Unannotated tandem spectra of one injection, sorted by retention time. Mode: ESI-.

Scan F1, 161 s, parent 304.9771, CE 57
236.9896:100 146.9922:98 255.8450:73 187.1020:65 112.9848:61 175.9277:60 75.0749:56

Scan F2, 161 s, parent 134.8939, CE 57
134.8939:100 99.9249:30 111.1049:5 129.9187:5 63.0619:5 102.0954:5

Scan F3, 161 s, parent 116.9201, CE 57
99.9249:100 100.9249:4

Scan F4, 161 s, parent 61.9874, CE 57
61.9874:100 54.2425:2 58.2458:2 58.6090:2

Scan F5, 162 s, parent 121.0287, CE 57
121.0288:100 98.2660:16 95.9364:15 81.5471:14

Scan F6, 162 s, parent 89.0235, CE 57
89.0234:100 54.5511:22

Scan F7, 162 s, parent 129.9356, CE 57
61.9873:100 99.9249:78 65.8936:49 92.1888:34 59.6364:33 52.5254:33

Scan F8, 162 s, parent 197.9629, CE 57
61.9874:100 103.9756:81 112.9846:36 68.9947:35 177.9032:26 101.9800:13 131.0493:10 76.9691:10

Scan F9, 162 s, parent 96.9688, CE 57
78.9582:100 96.9688:10 83.5986:6 84.8107:6

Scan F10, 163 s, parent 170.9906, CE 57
126.8808:100 168.5852:41 61.7943:40 59.8849:34 71.0359:34 59.5165:33 53.9762:32

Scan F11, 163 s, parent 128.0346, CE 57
128.0343:100 109.2693:33 52.5883:31 65.4375:28 66.5223:27

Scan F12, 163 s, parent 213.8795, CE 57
177.9027:100 99.9247:20 119.9233:12 115.8048:9 98.2224:9 183.4723:8 118.4583:8 68.3377:7 115.3861:7

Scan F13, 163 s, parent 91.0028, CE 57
53.0983:100 73.9197:99

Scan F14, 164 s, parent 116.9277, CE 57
116.9278:100 99.9250:81

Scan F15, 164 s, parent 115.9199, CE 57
115.9199:100 99.9250:82

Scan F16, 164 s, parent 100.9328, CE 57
100.9329:100 91.9633:24 75.0579:21

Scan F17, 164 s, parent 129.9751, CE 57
61.9871:100 99.9247:85 115.9197:30 61.8149:23

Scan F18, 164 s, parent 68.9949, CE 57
68.9948:100 67.4851:4

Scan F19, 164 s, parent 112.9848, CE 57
68.9948:100 112.9848:4

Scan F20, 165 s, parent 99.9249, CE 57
99.9250:100 93.9716:7 90.6460:6 96.9109:6 74.4500:5 92.3762:5 58.6249:5 57.1968:5

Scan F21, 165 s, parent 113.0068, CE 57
68.9949:100

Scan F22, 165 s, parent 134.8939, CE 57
134.8940:100 99.9247:26 63.3566:5

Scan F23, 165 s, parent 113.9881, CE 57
69.9980:100 68.9948:68 97.9305:62 103.0681:29

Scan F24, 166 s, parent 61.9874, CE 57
61.9874:100

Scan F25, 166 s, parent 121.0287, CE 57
121.0288:100 103.4697:16

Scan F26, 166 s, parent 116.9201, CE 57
99.9250:100

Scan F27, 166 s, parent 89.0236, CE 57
89.0236:100 53.6858:44 60.8164:39 79.6451:37

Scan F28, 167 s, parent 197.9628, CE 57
61.9874:100 103.9756:89 112.9846:56 68.9946:46 177.9024:33 70.9290:11 108.1399:11

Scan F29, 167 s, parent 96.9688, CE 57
78.9581:100 96.9689:14 53.0809:5 80.1064:5

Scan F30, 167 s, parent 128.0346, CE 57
128.0345:100 119.5350:48 75.0531:43 90.2791:38

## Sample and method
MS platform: Thermo Q Exactive HF hybrid Orbitrap
Run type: blank
Title: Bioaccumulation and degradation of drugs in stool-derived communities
